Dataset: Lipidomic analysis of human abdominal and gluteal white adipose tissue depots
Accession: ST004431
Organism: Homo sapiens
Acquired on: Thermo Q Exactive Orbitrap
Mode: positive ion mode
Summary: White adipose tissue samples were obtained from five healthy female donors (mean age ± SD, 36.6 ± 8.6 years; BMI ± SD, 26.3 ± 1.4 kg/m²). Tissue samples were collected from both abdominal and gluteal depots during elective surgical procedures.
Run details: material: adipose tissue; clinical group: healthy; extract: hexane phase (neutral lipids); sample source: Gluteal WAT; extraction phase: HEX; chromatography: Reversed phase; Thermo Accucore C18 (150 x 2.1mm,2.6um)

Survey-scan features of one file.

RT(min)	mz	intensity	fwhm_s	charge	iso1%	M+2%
1.21	370.2591	9.0e4	27	-	-	-
1.21	314.2329	7.1e4	24	-	-	-
1.25	307.2483	5.2e4	13	-	-	-
1.30	283.1909	4.5e5	11	-	-	-
1.30	300.2173	2.1e5	13	-	-	-
1.30	325.2014	1.6e5	43	-	-	-
1.30	283.2270	7.3e4	219	-	-	-
1.30	319.8800	5.1e4	104	-	-	-
1.30	369.8275	4.1e4	43	-	-	-
1.34	323.2221	3.6e5	13	-	-	-
1.34	299.1759	1.1e5	11	-	-	-
1.34	336.8521	5.3e4	61	-	-	-
1.34	319.2255	4.1e4	32	-	-	-
1.39	325.1626	1.6e6	8	-	-	-
1.39	348.2386	1.2e6	8	-	-	-
1.39	356.2437	3.3e5	13	-	-	-
1.39	309.2065	3.2e5	24	1	22	-
1.39	316.1546	1.5e5	13	-	-	-
1.39	334.2231	1.1e5	13	-	-	-
1.39	268.8649	5.7e4	77	-	-	-
1.39	286.9490	5.6e4	131	-	-	-
1.39	792.7087	4.8e4	107	-	-	-
1.39	352.8373	4.4e4	45	-	-	-
1.39	663.4548	4.2e4	40	-	-	-
1.39	472.3641	3.4e4	37	-	-	-
1.39	354.2637	3.3e4	13	-	-	-
1.43	278.8937	2.2e5	416	-	-	-
1.43	267.9180	7.7e4	168	-	-	-
1.43	780.6709	6.2e4	182	-	-	-
1.43	751.6292	5.2e4	112	-	-	-
1.43	262.9264	5.1e4	56	-	-	-
1.43	356.2894	3.9e4	37	-	-	-
1.43	888.7668	3.9e4	43	-	-	-
1.43	656.5819	3.8e4	32	-	-	-
1.43	768.6348	3.8e4	24	-	-	-
1.43	825.7741	3.1e4	27	-	-	-
1.48	337.2377	4.9e5	11	-	-	-
1.48	281.1753	4.6e5	11	-	-	-
1.48	336.2539	4.3e5	8	-	-	-
1.48	384.2750	1.1e5	24	-	-	-
